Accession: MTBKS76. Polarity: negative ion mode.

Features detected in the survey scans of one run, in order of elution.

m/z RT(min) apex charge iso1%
112.531 6.73 2.8e3 - -
1057.019 6.76 7.1e3 - -
707.168 6.76 4.0e3 - -
673.043 6.76 3.2e3 - -
886.978 6.78 6.9e3 - -
997.444 6.78 5.7e3 1 54
687.924 6.78 4.0e3 - -
1079.005 6.78 3.9e3 - -
325.494 6.78 3.3e3 - -
223.046 6.78 2.5e3 - -
288.987 6.78 2.5e3 - -
458.958 6.81 1.2e4 1 27
833.048 6.81 6.5e3 - -
1041.048 6.81 5.3e3 - -
503.005 6.81 5.0e3 - -
882.964 6.81 3.5e3 - -
520.095 6.81 3.5e3 - -
480.941 6.81 3.2e3 - -
436.969 6.81 3.2e3 - -
764.124 6.81 1.9e3 - -
672.970 6.83 8.9e3 - -
407.033 6.83 5.0e3 - -
473.914 6.83 4.5e3 - -
1035.398 6.83 2.1e3 - -
595.021 6.86 8.0e3 - -
308.099 6.86 7.7e3 - -
871.004 6.86 3.4e3 - -
831.013 6.86 2.3e3 - -
444.983 6.86 2.2e3 - -
364.001 6.86 2.1e3 - -
579.046 6.89 6.6e3 - -
617.002 6.89 6.5e3 - -
358.019 6.89 4.5e3 - -
342.045 6.89 3.9e3 - -
326.943 6.89 3.4e3 - -
405.049 6.89 2.6e3 - -
365.037 6.89 2.6e3 - -
793.056 6.89 2.0e3 - -
863.978 6.89 1.9e3 - -
1251.336 6.89 1.7e3 - -
595.004 6.89 1.6e3 - -
656.995 6.91 9.2e3 1 30
387.018 6.91 4.8e3 - -
592.982 6.91 4.3e3 - -
402.992 6.91 4.1e3 - -
641.021 6.91 3.2e3 - -
427.011 6.94 1.1e4 - -
846.985 6.94 3.2e3 - -
632.977 6.94 3.0e3 - -
601.028 6.94 2.8e3 - -
1116.958 6.94 1.6e3 - -
555.016 6.97 7.1e3 - -
310.969 6.97 3.4e3 - -
769.024 6.97 2.4e3 - -
732.979 6.97 2.1e3 - -
1019.427 6.97 2.0e3 - -
770.935 6.97 1.7e3 - -
1100.988 6.97 1.7e3 - -
162.954 6.97 1.6e3 - -
577.008 7.00 1.0e4 1 22
497.010 7.00 3.0e3 - -
222.765 7.00 2.8e3 - -
694.952 7.00 2.4e3 - -
224.763 7.00 2.1e3 - -
946.992 7.00 1.6e3 - -
806.991 7.04 2.7e3 - -
614.965 7.04 2.3e3 - -
540.952 7.07 3.4e3 - -
618.036 7.07 2.7e3 - -
377.953 7.07 2.7e3 - -
534.976 7.07 2.6e3 - -
748.985 7.07 1.9e3 - -
602.060 7.07 1.7e3 - -
674.966 7.07 1.6e3 - -
671.950 7.07 1.5e3 - -
561.033 7.10 7.6e3 1 13
791.018 7.10 3.0e3 - -
503.028 7.10 2.9e3 - -
362.989 7.10 2.4e3 - -
426.023 7.10 2.3e3 - -
678.978 7.10 1.7e3 - -
733.013 7.10 1.7e3 - -
519.001 7.13 6.0e3 - -
464.967 7.13 3.5e3 - -
388.050 7.13 3.0e3 - -
400.953 7.13 2.5e3 - -
560.029 7.13 1.8e3 - -
223.046 7.13 1.8e3 - -
384.980 7.16 4.8e3 - -
598.991 7.16 2.3e3 - -
821.212 7.16 1.7e3 - -
404.024 7.16 1.7e3 - -
160.957 7.20 2.7e3 - -
475.131 7.20 1.5e3 - -
391.033 7.27 8.1e3 - -
390.037 7.27 3.0e3 - -
605.043 7.27 2.3e3 - -
419.045 7.27 2.3e3 - -
448.993 7.27 1.6e3 - -
369.006 7.30 3.2e3 - -
